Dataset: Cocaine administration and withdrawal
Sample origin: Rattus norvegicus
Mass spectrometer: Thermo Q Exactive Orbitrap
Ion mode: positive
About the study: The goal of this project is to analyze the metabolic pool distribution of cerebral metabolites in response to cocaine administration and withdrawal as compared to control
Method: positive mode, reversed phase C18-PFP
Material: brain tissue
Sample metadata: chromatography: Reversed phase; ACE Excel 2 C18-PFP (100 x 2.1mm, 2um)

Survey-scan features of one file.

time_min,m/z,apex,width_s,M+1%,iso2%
1.48,176.2,6.0e4,1,-,-
1.48,302.9,4.4e4,2,-,-
1.48,89.3,1.1e5,2,-,-
1.48,819.5,8.7e4,1,25,-
1.48,138.2,7.3e4,2,-,-
1.48,670.7,6.7e4,3,-,-
1.48,804.5,5.7e4,2,40,-
1.48,417.1,5.5e4,2,-,-
1.48,226.9,5.4e4,2,-,-
1.48,566.8,4.0e4,2,-,-
1.49,667.4,5.8e4,2,-,-
1.49,431.1,4.6e4,2,24,-
1.49,564.7,4.0e4,3,-,-
1.50,192.0,9.8e4,3,-,-
1.50,193.1,4.3e4,4,-,-
1.50,561.4,3.8e4,2,-,-
1.50,330.0,3.0e4,3,-,-
1.51,296.9,6.4e4,2,-,-
1.51,325.9,2.6e4,3,-,-
1.51,322.8,6.1e4,2,32,-
1.51,375.2,5.4e4,2,-,-
1.52,299.8,9.5e4,3,19,9
1.52,438.1,4.5e4,3,-,-
1.52,387.7,4.0e4,2,-,-
1.52,391.1,3.0e4,2,-,-
1.52,249.0,2.9e4,4,-,-
1.53,379.8,8.4e4,2,-,-
1.53,255.5,7.9e4,3,-,-
1.53,510.1,7.8e4,2,-,-
1.53,257.2,7.2e4,2,26,-
1.53,223.2,5.1e4,4,-,-
1.53,105.2,4.1e4,10,-,-
1.53,397.2,3.5e4,2,-,-
1.53,146.2,5.4e4,4,-,-
1.53,586.8,3.2e4,2,-,-
1.53,111.2,2.7e4,19,-,-
1.54,405.4,4.6e4,2,-,-
1.54,540.1,3.4e4,2,35,-
1.54,203.1,2.8e4,11,-,-
1.55,140.2,5.0e4,2,-,-
1.55,236.2,4.2e4,2,-,-
1.55,283.9,3.7e4,2,-,-
1.55,318.1,3.2e4,2,-,-
1.56,271.2,6.2e4,2,24,25
1.56,127.2,6.1e4,7,-,-
1.56,237.1,5.6e4,2,-,-
1.56,178.1,3.8e4,2,-,-
1.57,110.2,7.0e4,18,-,-
1.57,310.2,5.6e4,5,-,-
1.57,131.2,4.0e4,37,-,-
1.57,243.3,8.7e4,2,24,-
1.57,255.9,4.3e4,2,-,-
1.57,504.9,3.8e4,2,-,-
1.57,364.1,2.8e4,15,-,-
1.58,226.2,5.5e4,2,-,-
1.58,485.4,4.2e4,2,32,19
1.58,190.2,2.9e4,3,-,-
1.58,157.2,2.7e4,21,-,-
1.59,456.1,8.3e4,6,-,-
1.59,586.3,3.6e4,4,34,-
1.59,473.1,2.8e4,3,-,-
1.60,221.1,4.7e4,3,-,-
1.60,378.0,2.7e4,4,30,-
1.61,152.2,4.6e4,20,-,-
1.61,189.1,4.3e4,6,-,-
1.61,145.2,1.0e5,20,-,-
1.61,95.4,6.1e4,9,-,-
1.61,259.1,4.9e4,2,-,-
1.62,253.2,6.3e4,2,-,-
1.62,239.1,3.6e4,3,-,-
1.62,339.2,3.1e4,2,-,-
1.62,366.6,3.0e4,2,-,-
1.62,252.3,2.9e4,5,-,-
1.63,143.2,3.0e4,20,-,-
1.63,427.2,2.8e4,2,-,-
1.64,264.1,5.4e4,3,-,-
1.64,214.2,2.9e4,3,-,-
1.64,255.3,2.7e4,5,-,-
1.64,168.3,9.6e4,7,-,-
1.64,215.1,2.7e4,6,-,-
1.66,298.1,3.7e4,2,-,-
1.66,179.2,1.2e5,2,-,-
1.66,411.9,6.1e4,2,-,-
1.66,319.3,3.7e4,4,-,-
1.66,293.1,3.4e4,4,-,-
1.66,148.2,3.2e4,20,-,-
1.68,460.1,2.6e4,2,37,-
1.69,217.2,9.6e4,3,-,-
1.69,259.0,6.7e4,2,-,-
1.69,100.2,7.7e4,3,-,-
1.69,414.0,4.7e4,3,-,-
1.69,404.2,3.3e4,3,-,-
1.70,366.1,1.0e5,2,23,14
1.70,413.2,6.4e4,2,-,-
1.70,311.1,2.9e4,2,-,-
1.70,165.0,2.7e4,19,-,-
1.71,150.1,6.8e4,3,-,-
1.71,244.0,3.0e4,3,-,-
1.71,243.3,1.1e5,2,-,-
1.71,505.6,5.8e4,1,-,-
